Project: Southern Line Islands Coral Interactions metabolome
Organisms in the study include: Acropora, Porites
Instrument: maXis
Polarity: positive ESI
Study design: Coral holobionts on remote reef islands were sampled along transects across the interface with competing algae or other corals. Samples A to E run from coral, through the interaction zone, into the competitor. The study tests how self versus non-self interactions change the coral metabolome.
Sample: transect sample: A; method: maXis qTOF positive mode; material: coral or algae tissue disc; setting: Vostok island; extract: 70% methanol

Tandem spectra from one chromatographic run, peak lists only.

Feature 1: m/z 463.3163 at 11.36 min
461.2727 | 100%; 461.3509 | 59%; 443.3450 | 58%; 330.2704 | 53%; 403.2851 | 52%; 243.0588 | 51%; 333.1948 | 49%; 169.0391 | 46%; 133.0600 | 45%; 189.1076 | 45%; 237.1466 | 43%; 344.8754 | 43%; 219.1009 | 42%; 278.2280 | 42%; 385.1844 | 40%; 445.3665 | 40%; 220.2602 | 39%; 236.1484 | 39%; 277.1427 | 39%; 321.1467 | 39%; 321.2430 | 39%; 367.3353 | 39%

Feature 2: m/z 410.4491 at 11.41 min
158.1529 | 100%; 186.1848 | 45%; 134.0665 | 26%; 155.1337 | 26%; 369.1755 | 25%; 123.0847 | 24%; 291.1818 | 22%; 408.2236 | 21%; 341.1498 | 20%; 277.0620 | 20%; 183.0976 | 19%; 222.0969 | 19%; 225.1028 | 19%; 151.1460 | 19%; 351.2225 | 19%; 293.1380 | 18%; 275.0678 | 18%; 159.1560 | 18%; 253.1198 | 18%; 291.1547 | 18%; 157.8276 | 17%; 281.1319 | 17%

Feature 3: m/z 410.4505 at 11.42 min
158.1551 | 100%; 159.1576 | 33%; 186.1848 | 19%; 172.1726 | 19%; 140.1423 | 12%; 189.0185 | 11%; 407.2286 | 9%; 214.2332 | 9%; 242.9177 | 8%; 153.1293 | 8%; 227.2192 | 8%; 183.2106 | 8%; 122.0970 | 8%; 153.1121 | 8%; 98.0973 | 7%; 282.3185 | 7%; 297.1291 | 7%; 104.0493 | 7%; 153.0530 | 7%; 217.0419 | 7%; 277.1454 | 7%; 343.2090 | 7%

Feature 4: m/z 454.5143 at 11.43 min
436.4892 | 100%; 226.2548 | 96%; 230.2466 | 76%; 254.2859 | 62%; 258.2794 | 49%; 389.2190 | 46%; 261.1791 | 45%; 344.9813 | 44%; 177.0931 | 43%; 183.2133 | 43%; 239.8501 | 42%; 392.2742 | 42%; 140.9910 | 42%; 173.1292 | 42%; 221.8568 | 41%; 235.1967 | 41%; 299.8284 | 40%; 124.1265 | 39%; 237.1129 | 39%; 417.4173 | 39%; 439.2479 | 39%; 238.1362 | 38%

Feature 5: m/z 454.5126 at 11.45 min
226.2547 | 100%; 436.4892 | 78%; 254.2864 | 57%; 282.3144 | 56%; 451.2534 | 43%; 230.2434 | 41%; 259.2847 | 40%; 389.2957 | 35%; 452.4779 | 33%; 136.1181 | 31%; 286.3076 | 31%; 437.4881 | 31%; 212.2403 | 31%; 258.2768 | 30%; 100.1140 | 29%; 112.8949 | 27%; 227.2556 | 27%; 411.2775 | 26%; 257.1354 | 26%; 389.2564 | 26%; 198.2183 | 24%; 451.3117 | 24%

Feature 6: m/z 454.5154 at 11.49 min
254.2835 | 100%; 226.2503 | 69%; 436.4849 | 44%; 230.2485 | 29%; 227.2555 | 21%; 437.4937 | 19%; 231.2464 | 18%; 139.0747 | 15%; 258.2745 | 15%; 255.2872 | 14%; 452.2630 | 13%; 212.2358 | 13%; 282.3131 | 12%; 438.4937 | 11%; 111.1138 | 11%; 214.2542 | 11%; 100.1229 | 10%; 103.0153 | 10%; 339.1760 | 10%; 80.9948 | 10%; 172.1205 | 10%; 286.3022 | 10%

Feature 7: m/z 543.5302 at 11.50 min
541.4986 | 100%; 226.9527 | 40%; 541.3909 | 29%; 135.0010 | 27%; 363.2540 | 26%; 541.4249 | 25%; 541.3813 | 24%; 541.8191 | 24%; 112.1379 | 23%; 134.1039 | 23%; 478.2585 | 22%; 200.9546 | 21%; 361.2613 | 21%; 432.8510 | 21%; 254.2778 | 21%; 471.8208 | 21%; 541.3298 | 21%; 540.8744 | 20%; 263.1260 | 20%; 287.3238 | 20%; 499.2865 | 20%; 158.9656 | 19%

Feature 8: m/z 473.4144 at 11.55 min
172.1143 | 100%; 471.3719 | 64%; 116.0519 | 57%; 471.3062 | 33%; 147.0034 | 29%; 321.2101 | 26%; 161.0906 | 25%; 125.0183 | 24%; 208.0996 | 24%; 407.2167 | 23%; 226.9537 | 23%; 361.1671 | 23%; 471.4842 | 23%; 219.0973 | 22%; 413.3770 | 22%; 181.0814 | 22%; 317.2308 | 22%; 123.1162 | 21%; 387.2400 | 21%; 433.3279 | 21%; 345.2109 | 21%; 369.2690 | 21%

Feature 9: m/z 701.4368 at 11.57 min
226.9501 | 100%; 362.9243 | 50%; 430.9170 | 18%; 699.4692 | 16%; 521.2129 | 14%; 242.9232 | 14%; 699.5609 | 14%; 219.1321 | 12%; 294.9392 | 11%; 699.4301 | 11%; 671.3872 | 10%; 699.6588 | 9%; 657.7288 | 9%; 158.9586 | 9%; 685.4156 | 8%; 150.9702 | 7%; 90.9754 | 7%; 698.5912 | 7%; 698.9673 | 7%; 204.0845 | 7%; 443.3946 | 7%; 490.8935 | 7%

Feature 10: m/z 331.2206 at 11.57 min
329.1917 | 100%; 186.1295 | 82%; 97.0674 | 81%; 128.1035 | 76%; 308.7755 | 69%; 166.0898 | 67%; 123.0430 | 66%; 119.0865 | 63%; 240.2708 | 61%; 275.1575 | 61%; 167.0686 | 55%; 316.1815 | 55%; 174.0291 | 54%; 288.1708 | 54%; 261.1502 | 51%; 205.1208 | 48%; 165.0858 | 46%; 243.1133 | 46%; 273.1640 | 37%; 329.0003 | 37%; 167.1767 | 34%; 274.1448 | 34%

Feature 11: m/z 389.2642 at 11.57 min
387.2163 | 100%; 123.0850 | 87%; 277.1354 | 81%; 255.1128 | 77%; 231.1456 | 75%; 287.1345 | 70%; 319.1045 | 70%; 289.0973 | 68%; 373.2526 | 67%; 121.1012 | 62%; 329.1881 | 62%; 149.0225 | 61%; 137.0865 | 58%; 237.1453 | 58%; 249.1241 | 58%; 273.1768 | 58%; 330.2398 | 58%; 247.1332 | 54%; 321.7945 | 54%; 263.1482 | 52%; 184.9718 | 49%; 195.9721 | 49%

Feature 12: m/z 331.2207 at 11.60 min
289.1586 | 100%; 158.0983 | 93%; 275.1743 | 89%; 325.6877 | 89%; 240.2731 | 84%; 104.9658 | 78%; 164.1106 | 76%; 291.3458 | 73%; 329.6509 | 64%; 329.1849 | 58%

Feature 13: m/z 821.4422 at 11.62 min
685.4355 | 100%; 686.4438 | 33%; 161.1069 | 26%; 687.4379 | 22%; 411.2643 | 11%; 157.0954 | 11%; 195.0602 | 10%; 522.5961 | 10%; 307.0795 | 9%; 229.1388 | 9%; 161.0142 | 9%; 349.0982 | 9%; 410.4372 | 8%; 785.7174 | 8%; 686.5743 | 8%; 703.4402 | 8%; 164.1387 | 8%; 379.1765 | 8%; 818.6658 | 8%; 819.5100 | 8%; 158.0965 | 8%; 243.1145 | 8%

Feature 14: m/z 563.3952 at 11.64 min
226.9522 | 100%; 158.9633 | 50%; 561.3611 | 28%; 284.2921 | 23%; 249.1091 | 18%; 524.5385 | 17%; 429.2702 | 13%; 561.4874 | 12%; 561.2638 | 12%; 561.5460 | 12%; 161.0937 | 11%; 208.9913 | 11%; 277.1536 | 11%; 279.1852 | 11%; 560.5028 | 11%; 234.1190 | 11%; 182.0905 | 10%; 249.0565 | 10%; 203.0351 | 10%; 275.1559 | 10%; 249.1916 | 9%; 307.1612 | 9%

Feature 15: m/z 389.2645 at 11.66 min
387.2399 | 100%; 373.2006 | 92%; 329.0091 | 82%; 79.9417 | 74%; 44.9615 | 73%; 259.1725 | 71%; 347.1893 | 70%; 368.2379 | 70%; 289.2037 | 68%; 219.8527 | 67%; 319.2185 | 65%; 123.9616 | 62%; 142.9394 | 62%; 301.2089 | 62%; 331.2099 | 62%; 123.0416 | 61%; 244.8680 | 61%; 275.1225 | 61%; 296.8113 | 61%; 223.0129 | 59%; 329.1752 | 59%; 178.9800 | 58%

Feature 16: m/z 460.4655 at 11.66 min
332.3322 | 100%; 333.1704 | 98%; 371.2565 | 95%; 458.3514 | 93%; 177.0878 | 91%; 373.3444 | 91%; 403.2318 | 91%; 333.2737 | 87%; 390.2399 | 84%; 110.0968 | 81%; 403.2884 | 81%; 268.9999 | 78%; 294.1120 | 76%; 390.2714 | 76%; 309.2248 | 75%; 397.2065 | 75%; 191.1053 | 73%; 278.1848 | 73%; 369.2163 | 72%; 161.0935 | 70%; 289.2172 | 70%; 333.3993 | 70%

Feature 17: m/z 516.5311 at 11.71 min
514.5330 | 100%; 514.4647 | 89%; 106.9435 | 73%; 514.2993 | 65%; 243.9381 | 60%; 305.2146 | 60%; 197.1203 | 55%; 255.1178 | 55%; 451.2610 | 52%; 363.2028 | 51%; 429.2597 | 48%; 459.3505 | 48%; 452.2605 | 47%; 398.2227 | 46%; 427.3593 | 46%; 142.0629 | 45%; 207.1420 | 45%; 447.2811 | 45%; 226.9504 | 44%; 499.3671 | 44%; 333.1747 | 43%; 407.1983 | 43%

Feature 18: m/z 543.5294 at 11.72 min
541.4222 | 100%; 541.4926 | 87%; 541.3634 | 85%; 331.1904 | 80%; 499.3070 | 72%; 433.2634 | 68%; 409.1548 | 62%; 123.0449 | 59%; 527.4473 | 59%; 447.2282 | 57%; 394.1943 | 56%; 473.4460 | 56%; 477.2822 | 56%; 433.3753 | 55%; 291.1232 | 53%; 343.1851 | 53%; 427.3839 | 52%; 179.1055 | 50%; 319.2240 | 50%; 320.1992 | 50%; 458.4521 | 49%; 209.0793 | 48%

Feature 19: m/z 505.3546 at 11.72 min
503.3392 | 100%; 503.3797 | 92%; 223.0966 | 65%; 503.2455 | 58%; 362.2854 | 51%; 503.3998 | 51%; 503.2823 | 48%; 502.3681 | 47%; 301.2208 | 39%; 502.4079 | 39%; 236.9784 | 38%; 255.1322 | 37%; 405.2888 | 36%; 503.8136 | 36%; 209.0692 | 35%; 301.1425 | 35%; 445.3296 | 35%; 269.1408 | 34%; 333.2692 | 34%; 336.1787 | 34%; 391.2007 | 34%; 273.2379 | 33%

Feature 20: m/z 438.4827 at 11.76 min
436.2451 | 100%; 121.1000 | 99%; 242.2511 | 99%; 436.2768 | 91%; 219.0248 | 66%; 214.2235 | 64%; 349.2145 | 64%; 375.1807 | 64%; 181.0854 | 62%; 123.0396 | 61%; 347.1384 | 61%; 385.2987 | 61%; 298.3126 | 60%; 373.1224 | 60%; 239.1252 | 58%; 125.0212 | 57%; 394.1749 | 57%; 328.1514 | 55%; 361.1615 | 55%; 121.0606 | 53%; 124.0439 | 53%; 150.9273 | 53%

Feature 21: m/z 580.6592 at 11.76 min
282.3153 | 100%; 283.3229 | 66%; 493.5556 | 66%; 226.9523 | 63%; 492.5531 | 61%; 577.3458 | 60%; 255.2906 | 56%; 254.2809 | 53%; 578.6542 | 50%; 158.9662 | 42%; 523.5901 | 41%; 494.5555 | 39%; 269.3174 | 37%; 223.1622 | 33%; 284.3038 | 33%; 165.0496 | 32%; 256.2740 | 32%; 465.3052 | 32%; 120.9905 | 32%; 515.3159 | 32%; 388.8347 | 31%; 577.2850 | 31%

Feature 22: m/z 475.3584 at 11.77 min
473.3993 | 100%; 158.9633 | 53%; 473.3052 | 47%; 172.1136 | 34%; 232.2168 | 28%; 473.3135 | 24%; 124.0484 | 22%; 319.2457 | 22%; 389.3098 | 22%; 265.1462 | 21%; 364.2128 | 21%; 415.2436 | 21%; 303.2072 | 21%; 417.2845 | 21%; 226.9483 | 20%; 338.7091 | 20%; 374.3600 | 20%; 235.1333 | 19%; 334.2767 | 19%; 341.9808 | 19%; 365.1897 | 19%; 416.3061 | 19%

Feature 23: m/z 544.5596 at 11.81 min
541.4570 | 100%; 459.4208 | 75%; 334.2806 | 69%; 216.9298 | 60%; 372.1837 | 60%; 395.1796 | 60%; 407.1950 | 59%; 205.1711 | 58%; 361.2675 | 58%; 375.2542 | 58%; 527.4163 | 58%; 300.1928 | 57%; 317.2007 | 57%; 431.2480 | 57%; 479.2569 | 57%; 511.3299 | 57%; 343.1857 | 55%; 447.3931 | 55%; 541.3852 | 55%; 133.0834 | 54%; 134.9960 | 54%; 289.1506 | 54%

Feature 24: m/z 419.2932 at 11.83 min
417.2491 | 100%; 417.2945 | 69%; 333.1740 | 55%; 193.0852 | 48%; 315.1986 | 44%; 255.0113 | 43%; 153.0553 | 41%; 403.2094 | 41%; 132.9859 | 40%; 241.0974 | 39%; 295.1631 | 39%; 347.1805 | 39%; 359.9647 | 39%; 361.2687 | 39%; 296.0939 | 38%; 265.1054 | 37%; 373.2980 | 36%; 403.2774 | 36%; 123.0387 | 35%; 348.9518 | 35%; 207.0611 | 34%; 217.0806 | 34%

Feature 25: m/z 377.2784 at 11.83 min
375.2419 | 100%; 193.0825 | 79%; 317.2077 | 69%; 375.3227 | 61%; 235.1391 | 57%; 158.9628 | 47%; 106.9511 | 46%; 249.0772 | 44%; 305.1560 | 43%; 307.1852 | 42%; 152.0458 | 40%; 132.9859 | 39%; 220.9895 | 39%; 265.1658 | 39%; 359.2591 | 37%; 375.2736 | 37%; 277.1389 | 36%; 233.0774 | 35%; 303.1808 | 35%; 319.1759 | 35%; 180.1074 | 34%; 309.1046 | 34%

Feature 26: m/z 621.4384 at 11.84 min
284.9097 | 100%; 256.2601 | 88%; 538.5990 | 82%; 216.9193 | 79%; 226.9485 | 78%; 520.5753 | 75%; 619.5187 | 67%; 335.1884 | 65%; 619.2912 | 64%; 291.1996 | 61%; 295.1973 | 60%; 348.2457 | 60%; 619.3893 | 60%; 533.2541 | 59%; 522.5850 | 58%; 618.3870 | 58%; 617.5911 | 55%; 176.1071 | 54%; 391.1944 | 54%; 395.7624 | 54%; 147.1190 | 53%; 588.5207 | 53%

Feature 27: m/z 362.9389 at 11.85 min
361.2653 | 100%; 158.9623 | 100%; 361.2260 | 54%; 226.9493 | 44%; 361.1796 | 41%; 123.0425 | 23%; 179.0610 | 22%; 207.1261 | 21%; 191.0651 | 18%; 361.0400 | 17%; 238.1140 | 17%; 107.0473 | 15%; 261.1878 | 15%; 193.0788 | 15%; 207.1060 | 15%; 153.0924 | 14%; 292.6912 | 14%; 136.8856 | 14%; 249.1827 | 14%; 251.1598 | 14%; 303.1630 | 14%; 237.1352 | 13%

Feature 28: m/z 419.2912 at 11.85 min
417.2549 | 100%; 417.3230 | 75%; 417.2872 | 66%; 193.0831 | 59%; 359.2484 | 48%; 237.1067 | 38%; 140.0639 | 37%; 242.7773 | 36%; 186.1125 | 34%; 95.0908 | 33%; 331.2701 | 32%; 403.3341 | 32%; 293.1647 | 31%; 179.0983 | 30%; 391.2280 | 30%; 287.1131 | 29%; 291.2288 | 29%; 321.1403 | 29%; 291.1744 | 28%; 371.2386 | 28%; 158.9620 | 27%; 181.0775 | 27%

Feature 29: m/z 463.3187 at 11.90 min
461.3508 | 100%; 158.9597 | 86%; 461.2733 | 64%; 461.3223 | 62%; 193.0838 | 54%; 149.1373 | 52%; 166.8994 | 49%; 109.1026 | 47%; 276.1565 | 45%; 375.2640 | 45%; 404.3144 | 44%; 407.1965 | 43%; 235.1429 | 42%; 337.1966 | 42%; 245.9653 | 41%; 162.9961 | 40%; 237.1064 | 40%; 277.1463 | 40%; 303.2198 | 40%; 461.7979 | 40%; 169.0871 | 39%; 225.0504 | 39%

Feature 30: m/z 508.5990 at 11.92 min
505.3282 | 100%; 506.3369 | 60%; 506.5096 | 31%; 505.5070 | 26%; 254.2788 | 25%; 295.1460 | 20%; 209.0708 | 19%; 371.1580 | 18%; 393.2204 | 17%; 291.1622 | 17%; 181.0784 | 14%; 282.3155 | 14%; 361.2611 | 13%; 417.0467 | 13%; 319.1581 | 13%; 156.0701 | 13%; 279.1572 | 13%; 349.2827 | 13%; 401.3132 | 13%; 123.1138 | 12%; 311.1551 | 12%; 465.5184 | 12%

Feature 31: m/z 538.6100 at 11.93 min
536.5674 | 100%; 254.2840 | 85%; 282.3139 | 62%; 268.3039 | 58%; 495.2698 | 50%; 535.3485 | 49%; 492.5602 | 48%; 497.2794 | 42%; 109.0651 | 32%; 321.1596 | 32%; 228.0966 | 31%; 159.1134 | 30%; 202.0567 | 29%; 356.1945 | 29%; 425.2526 | 29%; 405.1061 | 28%; 139.0708 | 28%; 200.9480 | 28%; 482.2580 | 28%; 159.0707 | 27%; 522.5441 | 27%; 536.8359 | 27%

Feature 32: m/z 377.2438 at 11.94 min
375.2424 | 100%; 375.2303 | 79%; 235.1211 | 73%; 158.9692 | 62%; 205.1469 | 54%; 289.2638 | 47%; 320.2083 | 46%; 331.2358 | 44%; 375.1785 | 42%; 192.0828 | 41%; 375.2903 | 41%; 123.1168 | 40%; 124.1164 | 40%; 269.1166 | 40%; 232.1761 | 38%; 361.1957 | 38%; 249.1057 | 37%; 357.2325 | 37%; 179.1127 | 36%; 359.2215 | 36%; 359.2517 | 36%; 169.0195 | 34%

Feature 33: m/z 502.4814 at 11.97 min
389.2294 | 100%; 352.3205 | 94%; 470.4262 | 94%; 500.5182 | 94%; 500.3757 | 89%; 445.3545 | 88%; 158.9681 | 86%; 500.5683 | 81%; 291.2263 | 77%; 446.3388 | 77%; 353.2003 | 75%; 500.4176 | 72%; 413.2963 | 71%; 441.3071 | 71%; 443.3487 | 69%; 259.1819 | 66%; 441.2276 | 65%; 320.1089 | 64%; 312.1818 | 60%; 361.3565 | 60%; 207.0902 | 59%; 391.3055 | 59%

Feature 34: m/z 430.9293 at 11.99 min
158.9633 | 100%; 226.9518 | 32%; 429.2842 | 27%; 365.2140 | 24%; 374.3152 | 24%; 429.3123 | 24%; 90.9783 | 24%; 188.0982 | 24%; 319.1938 | 23%; 428.3038 | 23%; 388.2790 | 23%; 429.2229 | 22%; 331.1705 | 20%; 297.1156 | 20%; 214.0037 | 20%; 293.1628 | 20%; 374.1381 | 20%; 358.1809 | 19%; 361.2878 | 19%; 354.2104 | 19%; 361.2310 | 19%; 374.2151 | 19%

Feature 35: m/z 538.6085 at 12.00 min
536.5748 | 100%; 158.9603 | 39%; 283.3118 | 35%; 492.5529 | 35%; 134.9996 | 31%; 495.2679 | 29%; 520.5762 | 26%; 254.2893 | 25%; 535.3364 | 24%; 282.3175 | 23%; 314.1925 | 23%; 281.1729 | 22%; 498.2762 | 22%; 184.9748 | 21%; 221.1938 | 21%; 179.1099 | 21%; 233.1505 | 20%; 301.1915 | 20%; 324.1952 | 20%; 227.2618 | 20%; 152.1416 | 19%; 349.1602 | 19%

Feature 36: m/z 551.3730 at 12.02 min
282.3132 | 100%; 549.3510 | 97%; 506.5713 | 72%; 256.2628 | 70%; 254.2777 | 68%; 464.5154 | 58%; 534.5590 | 50%; 549.4620 | 46%; 226.2484 | 46%; 259.0230 | 43%; 207.1362 | 40%; 548.3506 | 38%; 255.2930 | 36%; 493.5514 | 33%; 507.5807 | 30%; 423.1959 | 30%; 475.3434 | 30%; 247.0590 | 29%; 482.5225 | 29%; 219.1241 | 28%; 237.1033 | 28%; 547.6224 | 28%

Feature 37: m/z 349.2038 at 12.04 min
193.0825 | 100%; 347.2400 | 95%; 203.1447 | 61%; 132.0786 | 56%; 165.1270 | 53%; 279.0874 | 53%; 232.1091 | 52%; 113.0587 | 51%; 175.0285 | 51%; 235.1483 | 48%; 331.1793 | 48%; 207.0813 | 46%; 247.1335 | 46%; 329.1678 | 46%; 224.9274 | 45%; 279.1173 | 45%; 187.1303 | 44%; 347.1699 | 44%; 303.2260 | 43%; 179.0459 | 41%; 332.1853 | 40%; 289.1451 | 38%

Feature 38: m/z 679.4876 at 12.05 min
355.0693 | 100%; 429.0959 | 98%; 226.9498 | 88%; 677.4344 | 82%; 663.4513 | 71%; 362.9278 | 58%; 341.0107 | 55%; 359.0279 | 44%; 676.4751 | 42%; 400.9798 | 42%; 299.0536 | 37%; 677.3549 | 35%; 607.3813 | 34%; 465.2420 | 34%; 661.6505 | 34%; 664.4415 | 33%; 608.3892 | 31%; 268.0302 | 31%; 497.1761 | 31%; 313.1103 | 30%; 451.2883 | 30%; 608.4696 | 30%

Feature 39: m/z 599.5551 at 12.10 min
597.5206 | 100%; 492.5482 | 77%; 282.3105 | 75%; 226.9520 | 74%; 493.5591 | 74%; 510.5668 | 73%; 329.1539 | 64%; 135.0068 | 56%; 434.9330 | 55%; 175.9518 | 53%; 597.4491 | 53%; 118.9798 | 50%; 474.3932 | 50%; 254.2973 | 48%; 496.5826 | 48%; 374.2466 | 47%; 501.4216 | 46%; 582.4395 | 45%; 321.1603 | 44%; 430.9160 | 44%; 533.8392 | 44%; 231.7762 | 43%

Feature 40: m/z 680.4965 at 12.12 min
607.3892 | 100%; 355.0634 | 74%; 551.3329 | 69%; 677.4198 | 64%; 663.4604 | 62%; 226.9475 | 60%; 362.9232 | 60%; 125.1345 | 48%; 181.0417 | 45%; 151.0395 | 44%; 663.1340 | 44%; 265.1489 | 42%; 293.1982 | 42%; 344.2696 | 42%; 389.2932 | 42%; 517.4496 | 41%; 529.1464 | 41%; 552.3386 | 41%; 225.0439 | 41%; 251.0960 | 41%; 387.3165 | 41%; 206.9046 | 39%

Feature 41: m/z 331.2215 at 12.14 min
273.1486 | 100%; 137.0592 | 98%; 165.0535 | 98%; 262.1206 | 98%; 97.0601 | 88%; 103.9532 | 88%; 123.0834 | 88%; 141.0870 | 88%; 205.0905 | 88%; 215.1270 | 82%; 296.7874 | 82%; 91.0537 | 80%; 150.0894 | 78%; 188.9817 | 78%; 329.1851 | 78%; 215.1036 | 76%; 261.0937 | 76%; 271.1653 | 76%; 329.1552 | 76%; 315.1647 | 71%; 233.8387 | 69%; 302.1987 | 61%

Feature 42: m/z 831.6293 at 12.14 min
523.5983 | 100%; 226.9529 | 94%; 522.6025 | 80%; 828.5994 | 48%; 829.6407 | 48%; 420.8880 | 45%; 352.8954 | 42%; 827.7205 | 42%; 294.9524 | 39%; 297.1064 | 39%; 216.9261 | 37%; 403.1192 | 36%; 556.8608 | 36%; 538.6429 | 35%; 805.9930 | 35%; 158.9673 | 34%; 333.2286 | 34%; 690.8646 | 33%; 233.1118 | 33%; 829.5565 | 33%; 326.1597 | 32%; 345.2266 | 32%

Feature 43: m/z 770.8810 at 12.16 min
226.9506 | 100%; 362.9258 | 54%; 430.9129 | 39%; 294.9369 | 38%; 363.9313 | 25%; 158.9633 | 22%; 768.6539 | 21%; 566.8893 | 18%; 522.5990 | 15%; 768.4818 | 14%; 333.1157 | 13%; 432.9090 | 12%; 291.1191 | 12%; 335.1458 | 11%; 359.2676 | 11%; 496.2372 | 11%; 767.7148 | 11%; 232.2524 | 10%; 299.2233 | 10%; 418.4475 | 10%; 541.9365 | 10%; 193.0804 | 10%

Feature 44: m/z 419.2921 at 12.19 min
293.1360 | 100%; 417.3327 | 83%; 417.2976 | 80%; 417.2536 | 76%; 359.2601 | 69%; 401.2981 | 69%; 417.3626 | 60%; 163.1154 | 57%; 218.1351 | 56%; 121.0643 | 54%; 289.1455 | 54%; 123.1191 | 52%; 178.0542 | 49%; 251.1457 | 49%; 359.2229 | 49%; 302.1945 | 48%; 179.0965 | 47%; 217.0839 | 47%; 329.2251 | 47%; 345.2110 | 46%; 417.2259 | 45%; 294.1421 | 44%

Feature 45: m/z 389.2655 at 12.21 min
387.2366 | 100%; 373.2343 | 56%; 342.0845 | 50%; 111.1156 | 44%; 220.1407 | 44%; 277.1383 | 44%; 175.0360 | 43%; 320.1930 | 43%; 321.1233 | 43%; 333.2483 | 43%; 251.1258 | 41%; 333.1684 | 41%; 345.1763 | 41%; 387.3304 | 40%; 315.1556 | 39%; 374.1987 | 39%; 179.1148 | 38%; 214.1167 | 38%; 344.7475 | 38%; 184.0685 | 37%; 317.1622 | 37%; 160.1113 | 36%

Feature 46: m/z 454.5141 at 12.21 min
452.4790 | 100%; 258.2791 | 65%; 436.4793 | 60%; 452.2563 | 43%; 226.2530 | 35%; 257.0586 | 31%; 452.5269 | 31%; 413.2136 | 30%; 372.7179 | 29%; 204.1127 | 29%; 437.3336 | 28%; 255.2906 | 27%; 319.0046 | 26%; 125.0535 | 26%; 150.0641 | 26%; 219.0972 | 26%; 227.2462 | 26%; 230.2414 | 26%; 114.1339 | 25%; 173.1243 | 25%; 229.2248 | 25%; 242.2806 | 25%

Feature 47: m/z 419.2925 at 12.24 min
399.2872 | 100%; 417.2465 | 89%; 417.3024 | 85%; 357.2480 | 70%; 417.3519 | 51%; 190.1816 | 50%; 158.9628 | 47%; 334.7667 | 47%; 352.1126 | 46%; 361.2716 | 46%; 177.0836 | 45%; 349.2021 | 44%; 401.2286 | 44%; 139.0726 | 43%; 292.1283 | 43%; 191.0959 | 42%; 375.1636 | 42%; 263.1329 | 41%; 315.1924 | 40%; 377.2753 | 40%; 122.0915 | 39%; 166.0870 | 39%

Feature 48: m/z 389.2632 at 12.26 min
387.2399 | 100%; 203.1011 | 87%; 387.2074 | 64%; 331.1927 | 57%; 164.0815 | 53%; 106.8924 | 50%; 170.0965 | 49%; 160.9807 | 47%; 191.0706 | 45%; 175.1566 | 44%; 331.2241 | 44%; 373.2834 | 44%; 387.1749 | 44%; 147.1155 | 43%; 331.1633 | 43%; 122.0351 | 42%; 123.0487 | 42%; 176.0824 | 42%; 188.9771 | 42%; 193.0455 | 42%; 253.1419 | 42%; 306.2969 | 42%

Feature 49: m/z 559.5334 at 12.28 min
557.4910 | 100%; 557.4102 | 93%; 277.1808 | 58%; 432.3519 | 56%; 413.3661 | 52%; 557.4573 | 50%; 425.2094 | 48%; 262.2271 | 45%; 357.1360 | 45%; 459.3427 | 44%; 233.1119 | 41%; 365.1318 | 41%; 486.2943 | 41%; 262.1271 | 40%; 123.1166 | 39%; 484.4307 | 39%; 123.0415 | 38%; 108.0805 | 37%; 218.9242 | 37%; 245.1610 | 37%; 300.1574 | 37%; 366.9216 | 37%

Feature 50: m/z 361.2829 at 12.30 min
158.9613 | 100%; 226.9529 | 51%; 359.1995 | 31%; 90.9764 | 30%; 249.1593 | 27%; 135.1148 | 25%; 188.9091 | 25%; 158.9924 | 24%; 179.0587 | 24%; 248.1067 | 24%; 132.9855 | 24%; 359.2465 | 24%; 275.1536 | 23%; 315.1942 | 23%; 157.1057 | 23%; 292.1641 | 23%; 93.0697 | 22%; 249.1864 | 22%; 231.0543 | 21%; 135.0778 | 21%; 216.1074 | 20%; 254.9216 | 19%

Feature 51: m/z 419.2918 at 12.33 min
417.2982 | 100%; 417.2599 | 80%; 401.2957 | 67%; 417.3327 | 66%; 193.0551 | 58%; 359.2141 | 54%; 227.1300 | 53%; 399.2033 | 52%; 322.2203 | 51%; 371.2374 | 51%; 123.1139 | 48%; 275.1383 | 48%; 125.0161 | 47%; 297.1433 | 47%; 353.2543 | 47%; 162.0874 | 46%; 191.0690 | 46%; 305.1738 | 46%; 205.0814 | 45%; 403.2819 | 45%; 175.0656 | 43%; 263.1585 | 43%

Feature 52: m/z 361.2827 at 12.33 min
158.9612 | 100%; 227.0370 | 61%; 146.9985 | 49%; 359.1404 | 49%; 359.2535 | 49%; 275.9874 | 48%; 168.0712 | 46%; 148.9572 | 44%; 313.2003 | 44%; 359.2201 | 44%; 277.1758 | 43%; 317.2094 | 43%; 285.1386 | 42%; 303.1917 | 42%; 207.0987 | 41%; 122.0320 | 40%; 181.9823 | 40%; 340.3687 | 39%; 131.9598 | 37%; 191.0602 | 36%; 299.2020 | 36%; 301.1434 | 36%

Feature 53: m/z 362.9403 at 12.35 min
158.9626 | 100%; 361.2699 | 67%; 361.2259 | 46%; 249.0998 | 19%; 193.0842 | 19%; 277.1951 | 17%; 361.3144 | 16%; 226.9546 | 15%; 331.0831 | 14%; 207.1024 | 14%; 164.9938 | 13%; 116.0752 | 12%; 107.0704 | 12%; 123.0850 | 12%; 315.1914 | 11%; 347.2619 | 11%; 295.1096 | 11%; 303.0815 | 11%; 298.1041 | 11%; 317.2052 | 10%; 149.0541 | 10%; 271.1509 | 10%

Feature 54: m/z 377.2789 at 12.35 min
375.2415 | 100%; 319.2290 | 54%; 223.1248 | 51%; 165.0884 | 47%; 375.2998 | 47%; 107.9702 | 46%; 251.1185 | 45%; 69.0023 | 44%; 320.0510 | 44%; 290.0661 | 42%; 331.2316 | 41%; 375.3398 | 41%; 123.0408 | 40%; 241.0509 | 39%; 279.1836 | 39%; 316.2807 | 39%; 317.2105 | 38%; 361.2646 | 38%; 261.1084 | 37%; 205.0831 | 36%; 207.1469 | 36%; 277.1785 | 36%

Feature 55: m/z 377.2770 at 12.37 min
375.2225 | 100%; 375.2466 | 45%; 375.2400 | 33%; 375.1742 | 31%; 249.2012 | 24%; 112.0507 | 23%; 235.0583 | 23%; 174.9405 | 21%; 190.0921 | 21%; 128.9490 | 21%; 172.0749 | 21%; 275.1725 | 21%; 303.1616 | 20%; 358.2048 | 20%; 93.0674 | 20%; 164.0763 | 20%; 238.1166 | 20%; 321.1920 | 20%; 375.3260 | 19%; 96.0850 | 19%; 195.0971 | 19%; 241.0403 | 19%

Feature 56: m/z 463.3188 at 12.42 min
461.3619 | 100%; 461.2774 | 69%; 461.3188 | 66%; 405.2552 | 47%; 237.1091 | 36%; 351.2578 | 29%; 191.0707 | 28%; 390.2604 | 27%; 403.2792 | 27%; 361.2846 | 26%; 293.1769 | 25%; 273.1480 | 24%; 311.1944 | 24%; 347.2147 | 23%; 349.1571 | 23%; 191.0417 | 23%; 228.9516 | 23%; 321.1461 | 23%; 401.3041 | 23%; 461.0281 | 22%; 110.0298 | 22%; 317.1778 | 22%

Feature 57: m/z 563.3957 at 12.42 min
226.9515 | 100%; 158.9636 | 31%; 282.3127 | 20%; 561.3744 | 17%; 561.3295 | 16%; 561.4088 | 15%; 284.2907 | 12%; 205.1500 | 12%; 362.9246 | 11%; 311.1628 | 9%; 135.1155 | 8%; 248.2084 | 8%; 249.1845 | 8%; 434.2940 | 8%; 179.0996 | 8%; 349.1571 | 8%; 228.2324 | 8%; 256.2625 | 8%; 519.3290 | 8%; 294.9357 | 7%; 167.0742 | 7%; 335.1758 | 7%

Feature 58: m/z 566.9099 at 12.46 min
226.9496 | 100%; 158.9623 | 35%; 284.2939 | 26%; 282.3122 | 12%; 565.3353 | 12%; 565.3505 | 12%; 563.3729 | 12%; 564.3745 | 11%; 565.3691 | 10%; 564.6417 | 10%; 520.5734 | 10%; 228.9507 | 9%; 564.6068 | 9%; 564.4322 | 7%; 500.2152 | 6%; 171.1345 | 6%; 177.1252 | 6%; 326.3339 | 6%; 507.3586 | 6%; 134.1081 | 6%; 227.9544 | 6%; 285.3030 | 6%

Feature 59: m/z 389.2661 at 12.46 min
387.2097 | 100%; 387.2291 | 94%; 331.1847 | 87%; 192.0960 | 58%; 149.0296 | 57%; 261.1499 | 52%; 253.0915 | 51%; 153.0534 | 51%; 329.2383 | 49%; 159.0955 | 45%; 169.0811 | 45%; 300.1761 | 44%; 363.1430 | 44%; 251.1164 | 43%; 275.1638 | 42%; 207.0951 | 41%; 214.2537 | 41%; 217.0831 | 41%; 261.1171 | 41%; 329.1458 | 41%; 134.0989 | 40%; 233.1560 | 40%

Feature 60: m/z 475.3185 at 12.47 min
473.3229 | 100%; 473.3766 | 73%; 473.3830 | 72%; 473.2742 | 62%; 177.1384 | 42%; 273.0581 | 37%; 219.1319 | 36%; 281.1355 | 35%; 385.2172 | 35%; 357.2088 | 34%; 283.0945 | 34%; 208.0701 | 33%; 473.1019 | 32%; 193.0821 | 32%; 363.2910 | 32%; 121.0967 | 31%; 219.8632 | 31%; 265.1040 | 31%; 123.0804 | 30%; 415.2411 | 30%; 205.0551 | 30%; 348.2525 | 30%

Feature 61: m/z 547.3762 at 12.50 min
545.4506 | 100%; 545.4073 | 65%; 545.3395 | 47%; 544.4347 | 45%; 545.3525 | 45%; 492.5563 | 42%; 226.9492 | 42%; 343.1313 | 39%; 256.2695 | 37%; 458.4492 | 36%; 334.2743 | 35%; 251.1262 | 32%; 527.4303 | 32%; 544.3920 | 30%; 544.5059 | 29%; 307.1933 | 29%; 276.0862 | 27%; 277.2150 | 27%; 158.9636 | 27%; 416.3640 | 26%; 231.0973 | 25%; 265.1503 | 25%

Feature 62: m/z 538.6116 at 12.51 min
254.2799 | 100%; 536.6035 | 69%; 536.5852 | 54%; 256.2653 | 39%; 282.3172 | 38%; 520.5879 | 35%; 200.9624 | 30%; 158.9617 | 29%; 480.2298 | 27%; 121.1030 | 25%; 284.2867 | 24%; 172.1222 | 24%; 535.3661 | 24%; 229.8122 | 24%; 302.2375 | 23%; 226.2506 | 22%; 536.8704 | 22%; 206.0790 | 21%; 219.2226 | 21%; 269.0171 | 21%; 270.3114 | 21%; 137.0580 | 21%

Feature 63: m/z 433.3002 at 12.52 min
158.9619 | 100%; 431.3416 | 90%; 431.2579 | 62%; 226.9474 | 58%; 179.1090 | 46%; 365.0676 | 33%; 411.4665 | 32%; 317.1685 | 31%; 107.0864 | 30%; 207.1313 | 30%; 317.2181 | 30%; 251.1220 | 28%; 90.9731 | 28%; 237.1138 | 27%; 287.1469 | 27%; 350.1893 | 27%; 322.9798 | 27%; 373.2566 | 27%; 334.2037 | 26%; 367.1615 | 26%; 371.2287 | 26%; 295.1207 | 25%
